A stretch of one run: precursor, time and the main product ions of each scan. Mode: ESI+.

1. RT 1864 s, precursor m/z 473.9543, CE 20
464.967 (100)

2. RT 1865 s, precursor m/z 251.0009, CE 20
196.972 (41); 223.983 (91); 241.994 (100)

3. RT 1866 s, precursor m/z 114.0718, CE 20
114.070 (100)

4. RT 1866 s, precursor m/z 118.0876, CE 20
72.085 (100)

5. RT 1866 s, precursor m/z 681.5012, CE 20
607.400 (19); 663.464 (100); 664.469 (50); 665.472 (14)

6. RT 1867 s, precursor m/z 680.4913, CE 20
607.402 (24); 663.463 (100); 664.469 (38); 665.468 (12)

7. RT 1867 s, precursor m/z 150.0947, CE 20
150.097 (100)

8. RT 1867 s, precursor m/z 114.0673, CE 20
114.071 (100)

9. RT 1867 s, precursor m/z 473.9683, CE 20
464.966 (64); 473.968 (100)

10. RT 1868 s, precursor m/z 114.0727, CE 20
70.068 (77); 114.072 (100)

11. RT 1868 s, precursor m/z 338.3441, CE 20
90.058 (100)

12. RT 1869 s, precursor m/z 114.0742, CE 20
70.069 (83); 114.071 (100)

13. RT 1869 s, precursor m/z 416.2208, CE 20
119.090 (100)

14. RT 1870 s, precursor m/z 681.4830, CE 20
607.401 (30); 663.465 (100); 664.468 (53); 665.469 (10)

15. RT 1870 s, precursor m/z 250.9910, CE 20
196.972 (68); 223.983 (94); 241.994 (100); 250.994 (58)

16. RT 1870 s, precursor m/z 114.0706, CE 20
70.069 (71); 114.072 (100)

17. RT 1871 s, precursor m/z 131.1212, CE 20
86.100 (100)

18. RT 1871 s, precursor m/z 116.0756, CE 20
70.069 (54); 72.085 (100)

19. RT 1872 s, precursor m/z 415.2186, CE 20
119.090 (100)

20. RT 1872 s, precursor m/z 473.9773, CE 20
464.967 (100)

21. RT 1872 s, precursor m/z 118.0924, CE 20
72.084 (100)

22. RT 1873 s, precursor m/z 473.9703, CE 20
464.962 (67); 473.969 (100)

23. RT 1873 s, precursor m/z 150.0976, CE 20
150.097 (100)

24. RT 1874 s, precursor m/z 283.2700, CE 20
73.032 (100)

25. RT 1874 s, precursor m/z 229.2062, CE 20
81.073 (81); 95.089 (100); 109.106 (69)

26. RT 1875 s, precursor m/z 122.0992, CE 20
122.102 (100)

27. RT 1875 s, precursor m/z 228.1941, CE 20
81.073 (56); 83.089 (60); 95.089 (87); 109.106 (100)

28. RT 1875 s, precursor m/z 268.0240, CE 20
98.989 (12); 223.984 (48); 241.994 (38); 250.994 (100); 251.990 (21)

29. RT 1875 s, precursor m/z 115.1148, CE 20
70.069 (98); 72.084 (100)

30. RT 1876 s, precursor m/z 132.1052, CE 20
86.100 (100); 89.075 (30)

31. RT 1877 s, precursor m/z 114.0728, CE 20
70.068 (83); 114.071 (100)

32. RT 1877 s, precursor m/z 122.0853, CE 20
122.101 (100)

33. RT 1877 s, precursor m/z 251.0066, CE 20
196.973 (55); 223.983 (100); 241.993 (90)

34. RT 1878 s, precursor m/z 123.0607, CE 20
122.102 (100)

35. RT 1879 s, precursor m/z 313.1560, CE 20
91.058 (100); 95.090 (26); 149.027 (24); 311.212 (25)

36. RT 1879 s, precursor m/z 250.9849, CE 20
196.972 (46); 223.983 (100); 241.994 (72)

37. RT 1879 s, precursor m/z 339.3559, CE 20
90.060 (100)

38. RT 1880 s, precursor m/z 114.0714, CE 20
70.069 (69); 114.071 (100)

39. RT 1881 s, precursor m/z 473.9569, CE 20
473.965 (100)

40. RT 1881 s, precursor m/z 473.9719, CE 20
464.969 (55); 473.965 (100)

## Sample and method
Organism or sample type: Homo sapiens
MS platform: Bruker Impact II QqTOF
Material: serum
Clinical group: compensated NAFLD-related cirrhosis
Method: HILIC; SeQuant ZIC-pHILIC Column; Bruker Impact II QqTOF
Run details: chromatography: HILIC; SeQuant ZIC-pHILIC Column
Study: Cirrhosis-related metabolomics study
